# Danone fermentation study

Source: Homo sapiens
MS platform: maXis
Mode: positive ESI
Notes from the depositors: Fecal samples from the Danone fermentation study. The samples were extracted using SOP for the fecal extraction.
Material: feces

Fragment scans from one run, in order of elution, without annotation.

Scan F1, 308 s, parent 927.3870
923.011 100%; 927.384 85%; 924.018 43%; 867.364 18%; 790.995 12%; 321.929 6%; 677.971 5%; 678.982 5%; 807.342 5%; 922.023 4%

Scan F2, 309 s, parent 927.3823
923.012 100%; 927.384 49%; 924.012 33%; 867.361 10%; 925.010 7%; 807.342 6%; 790.997 6%; 678.977 4%; 687.290 4%; 789.993 4%

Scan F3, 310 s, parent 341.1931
341.193 100%; 163.076 54%; 105.033 10%; 123.114 5%; 149.062 5%; 339.111 5%; 270.141 4%; 307.280 4%; 271.197 4%; 167.113 4%

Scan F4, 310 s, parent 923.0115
923.014 100%; 789.991 64%; 677.974 47%; 565.962 25%; 321.931 18%; 247.932 16%; 453.950 11%; 678.975 10%; 790.991 10%; 319.934 8%

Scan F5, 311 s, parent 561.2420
561.239 100%; 558.322 41%; 505.318 40%; 199.150 33%; 526.998 31%; 465.071 31%; 373.225 30%; 559.326 29%; 385.224 28%; 441.204 28%

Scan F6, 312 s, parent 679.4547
679.458 100%; 365.135 95%; 337.103 30%; 366.137 22%; 363.125 14%; 677.435 8%; 335.214 7%; 369.161 7%; 369.192 5%; 284.183 5%

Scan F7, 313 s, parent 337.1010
337.104 100%; 335.220 15%; 184.041 1%; 263.115 1%; 116.012 1%; 125.082 1%; 306.709 1%; 194.123 1%; 219.072 1%

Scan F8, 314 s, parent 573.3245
261.110 100%; 337.105 78%; 227.129 48%; 365.134 38%; 338.101 35%; 213.118 27%; 555.316 24%; 385.223 21%; 401.214 19%; 538.341 17%

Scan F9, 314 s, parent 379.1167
379.118 100%; 377.227 6%; 377.185 4%; 149.059 3%; 164.076 3%; 143.104 3%; 257.077 3%; 262.893 3%; 293.215 2%; 145.059 2%

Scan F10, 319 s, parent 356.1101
149.060 100%; 356.114 21%; 105.033 19%; 179.004 5%; 197.014 4%; 215.023 4%; 160.990 3%; 285.063 3%; 163.029 3%; 311.082 3%

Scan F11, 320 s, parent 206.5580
105.032 100%; 195.052 76%; 197.010 73%; 165.113 36%; 179.002 25%; 77.040 18%; 168.991 17%; 150.986 14%; 204.055 12%; 182.129 12%

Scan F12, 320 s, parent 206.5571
105.033 100%; 204.055 26%; 195.049 24%; 197.015 16%; 179.002 15%; 165.116 8%; 160.989 6%; 106.036 5%; 166.095 4%; 137.011 4%

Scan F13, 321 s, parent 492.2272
334.097 100%; 149.060 24%; 105.033 12%; 335.100 12%; 475.106 10%; 197.014 6%; 215.024 5%; 371.083 5%; 179.001 5%; 285.064 4%

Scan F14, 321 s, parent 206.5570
105.034 100%; 197.014 55%; 165.115 33%; 179.004 26%; 195.054 22%; 204.052 13%; 148.085 11%; 77.037 11%; 106.034 10%; 105.106 8%

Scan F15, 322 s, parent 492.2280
334.097 100%; 149.060 20%; 335.100 10%; 475.107 9%; 197.011 8%; 105.032 8%; 371.082 6%; 267.057 5%; 285.063 5%; 215.024 5%

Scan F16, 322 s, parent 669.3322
373.228 100%; 669.331 65%; 353.077 55%; 391.235 35%; 337.105 28%; 356.219 22%; 374.231 21%; 355.216 18%; 355.080 15%; 338.115 14%

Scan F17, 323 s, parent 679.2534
365.137 100%; 337.106 44%; 366.141 14%; 338.109 12%; 363.129 3%; 367.155 2%; 677.454 2%; 305.147 2%; 339.117 2%; 163.069 2%

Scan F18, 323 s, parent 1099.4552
1099.457 100%; 1039.441 16%; 1040.441 12%; 979.412 11%; 919.384 10%; 739.328 7%; 859.355 6%; 920.385 6%; 679.312 5%; 799.366 5%

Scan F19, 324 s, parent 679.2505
365.135 100%; 337.104 64%; 366.139 25%; 338.108 10%; 367.142 8%; 677.435 5%; 677.381 4%; 365.198 3%; 677.322 3%; 197.015 2%

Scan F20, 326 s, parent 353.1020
233.079 100%; 353.100 67%; 234.083 13%; 177.167 2%; 317.212 2%; 286.698 2%; 261.217 2%; 269.133 2%; 330.119 2%; 149.057 2%

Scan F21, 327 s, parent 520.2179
149.060 100%; 184.072 51%; 293.103 27%; 193.085 17%; 124.998 11%; 150.063 9%; 337.128 7%; 517.392 6%; 105.033 6%; 518.386 5%

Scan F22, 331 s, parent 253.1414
253.141 100%; 154.952 12%; 230.919 9%; 235.038 9%; 83.087 8%; 153.091 8%; 162.097 8%; 206.196 7%; 99.042 6%; 203.785 6%

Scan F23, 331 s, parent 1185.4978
1185.489 100%; 1125.470 22%; 1126.472 16%; 1065.453 16%; 945.424 9%; 1005.452 8%; 1006.435 5%; 193.101 5%; 245.135 5%; 219.117 5%

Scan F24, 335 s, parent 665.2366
351.120 100%; 337.104 53%; 352.123 21%; 338.109 13%; 663.342 3%; 335.218 2%; 353.124 2%; 663.440 2%; 339.114 2%; 351.177 1%

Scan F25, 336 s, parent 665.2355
351.122 100%; 337.106 55%; 352.124 28%; 338.109 12%; 353.128 2%; 663.304 2%; 662.372 2%; 339.112 2%; 242.285 1%; 340.115 1%

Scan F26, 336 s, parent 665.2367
351.121 100%; 337.106 87%; 352.124 21%; 338.111 19%; 339.108 4%; 353.124 3%; 351.032 1%; 663.449 1%; 335.125 1%

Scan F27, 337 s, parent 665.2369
351.121 100%; 337.105 88%; 352.123 20%; 338.108 18%; 353.127 5%; 395.005 2%; 663.436 2%; 420.261 2%; 336.222 2%; 347.178 1%

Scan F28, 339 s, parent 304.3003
304.302 100%; 91.053 37%; 212.238 26%; 105.035 8%; 92.057 8%; 221.158 7%; 284.235 6%; 181.091 6%; 301.212 6%; 213.246 5%

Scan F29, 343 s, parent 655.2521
337.104 100%; 338.107 66%; 345.182 17%; 339.116 10%; 655.251 8%; 408.191 6%; 409.718 5%; 431.271 5%; 205.023 5%; 467.208 5%

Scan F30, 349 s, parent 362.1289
163.075 100%; 105.033 31%; 362.129 17%; 164.079 14%; 215.024 2%; 106.037 2%; 197.014 2%; 179.002 1%

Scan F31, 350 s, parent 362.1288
163.075 100%; 105.033 22%; 362.128 16%; 164.080 13%; 215.022 2%; 106.035 2%; 179.002 2%; 197.013 2%

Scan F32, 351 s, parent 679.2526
337.105 100%; 365.136 70%; 338.108 19%; 366.136 14%; 339.112 3%; 676.902 1%; 335.223 1%; 163.074 1%; 676.385 1%; 367.140 1%

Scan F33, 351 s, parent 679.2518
337.105 100%; 365.136 52%; 338.109 21%; 366.140 12%; 676.402 4%; 367.143 4%; 339.117 4%; 676.900 3%; 339.177 2%

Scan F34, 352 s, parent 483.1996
483.197 100%; 313.277 60%; 339.290 57%; 233.079 39%; 340.293 25%; 481.264 18%; 481.202 17%; 480.307 16%; 480.543 16%; 480.333 14%

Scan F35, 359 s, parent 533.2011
362.128 100%; 163.076 21%; 363.132 14%; 503.139 13%; 105.033 11%; 399.111 8%; 504.143 5%; 197.012 5%; 301.108 4%; 149.060 4%

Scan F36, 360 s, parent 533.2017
362.129 100%; 503.138 19%; 163.075 17%; 363.130 12%; 105.034 8%; 399.112 8%; 301.109 6%; 504.143 6%; 215.023 5%; 197.013 5%

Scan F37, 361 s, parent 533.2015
362.128 100%; 163.075 19%; 503.139 15%; 363.131 12%; 105.033 11%; 399.112 8%; 521.149 5%; 197.013 5%; 301.111 4%; 504.141 4%

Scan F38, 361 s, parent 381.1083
381.109 100%; 105.034 34%; 379.327 11%; 201.167 9%; 199.149 9%; 335.027 8%; 209.061 8%; 371.695 8%; 379.261 7%; 197.117 7%

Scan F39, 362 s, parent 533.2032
362.129 100%; 163.076 17%; 363.132 14%; 503.138 13%; 105.033 10%; 399.112 7%; 521.152 6%; 197.013 5%; 504.141 4%; 301.112 3%

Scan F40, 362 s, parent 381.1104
381.108 100%; 105.034 15%; 123.116 11%; 111.080 10%; 115.081 9%; 379.323 8%; 137.126 7%; 360.140 7%; 163.063 7%; 367.178 7%

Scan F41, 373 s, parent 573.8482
573.847 100%; 570.867 25%; 562.354 14%; 89.059 14%; 571.369 12%; 133.085 12%; 177.113 12%; 221.139 9%; 571.871 8%; 85.100 7%

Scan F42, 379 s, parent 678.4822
365.137 100%; 678.478 60%; 337.105 45%; 379.153 34%; 366.137 33%; 89.060 19%; 291.230 18%; 380.162 14%; 247.209 12%; 133.085 12%

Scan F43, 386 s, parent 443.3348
443.334 100%; 441.320 10%; 133.085 2%; 85.101 2%; 210.116 1%; 385.190 1%; 89.056 1%; 167.093 1%; 441.410 1%; 163.079 1%

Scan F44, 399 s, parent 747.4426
445.233 100%; 446.237 23%; 389.171 7%; 447.241 5%; 315.096 4%; 179.068 3%; 259.036 3%; 333.107 2%; 89.060 1%; 133.085 1%

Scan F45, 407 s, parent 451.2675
451.268 100%; 449.254 5%; 89.059 2%; 435.339 2%; 215.145 2%; 121.110 2%; 199.118 2%; 352.703 2%; 221.141 2%; 113.135 1%

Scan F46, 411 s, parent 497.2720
497.273 100%; 494.567 13%; 495.565 4%; 441.204 3%; 395.213 1%; 367.140 1%; 495.318 1%; 367.209 1%; 479.398 1%; 494.499 1%

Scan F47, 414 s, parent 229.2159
229.218 100%; 103.078 13%; 83.085 10%; 95.083 10%; 89.059 8%; 128.114 8%; 97.098 7%; 117.090 6%; 183.974 6%; 217.136 6%

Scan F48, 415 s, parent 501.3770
501.378 100%; 499.376 22%; 109.100 2%; 457.290 2%; 498.343 2%; 498.380 2%; 188.088 1%; 443.277 1%; 121.070 1%; 147.085 1%

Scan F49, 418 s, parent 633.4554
633.455 100%; 631.430 5%; 630.246 2%; 630.504 2%; 631.341 2%; 629.507 2%; 337.112 2%; 133.087 1%; 610.622 1%; 237.090 1%

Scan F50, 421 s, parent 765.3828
451.267 100%; 337.106 34%; 452.269 34%; 338.111 12%; 451.312 11%; 762.465 9%; 425.213 8%; 761.444 7%; 763.412 7%; 522.337 6%

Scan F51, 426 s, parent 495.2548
495.258 100%; 155.010 44%; 439.200 27%; 229.047 20%; 479.384 13%; 98.987 11%; 173.016 11%; 493.348 10%; 133.085 6%; 383.142 6%

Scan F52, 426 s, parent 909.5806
909.574 100%; 907.542 24%; 905.617 13%; 905.542 13%; 906.509 11%; 565.405 10%; 906.614 9%; 298.925 8%; 231.077 8%; 864.581 7%

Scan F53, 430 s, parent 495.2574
495.258 100%; 493.327 7%; 283.172 4%; 229.050 3%; 439.196 3%; 133.088 3%; 479.393 3%; 492.344 3%; 383.138 2%; 251.032 2%

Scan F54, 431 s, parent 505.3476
505.352 100%; 502.373 11%; 503.296 6%; 135.114 5%; 503.339 5%; 502.420 4%; 138.138 4%; 413.330 4%; 147.098 3%; 490.393 3%

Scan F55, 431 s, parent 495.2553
495.258 100%; 493.331 12%; 283.173 7%; 441.202 4%; 85.103 4%; 207.071 4%; 393.191 4%; 492.540 4%; 441.167 4%; 101.061 4%

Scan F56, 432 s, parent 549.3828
547.358 100%; 547.407 45%; 537.005 27%; 433.256 25%; 243.126 22%; 81.074 19%; 273.289 19%; 337.102 19%; 307.121 18%; 527.998 18%

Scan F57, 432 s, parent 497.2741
497.273 100%; 494.565 56%; 495.570 29%; 441.211 13%; 495.256 12%; 495.328 5%; 385.152 5%; 442.212 3%; 315.182 3%; 329.089 2%

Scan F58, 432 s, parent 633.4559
633.459 100%; 631.432 16%; 630.391 11%; 631.470 11%; 631.373 11%; 337.107 8%; 630.437 7%; 395.243 6%; 341.316 6%; 291.198 5%

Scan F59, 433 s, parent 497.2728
497.273 100%; 494.567 62%; 495.258 42%; 495.568 27%; 365.194 10%; 393.191 9%; 441.210 8%; 442.216 4%; 385.145 4%; 479.394 3%

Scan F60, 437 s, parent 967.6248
967.619 100%; 963.656 10%; 921.612 9%; 965.631 8%; 87.043 6%; 543.371 5%; 229.148 5%; 709.473 5%; 124.055 5%; 320.240 5%
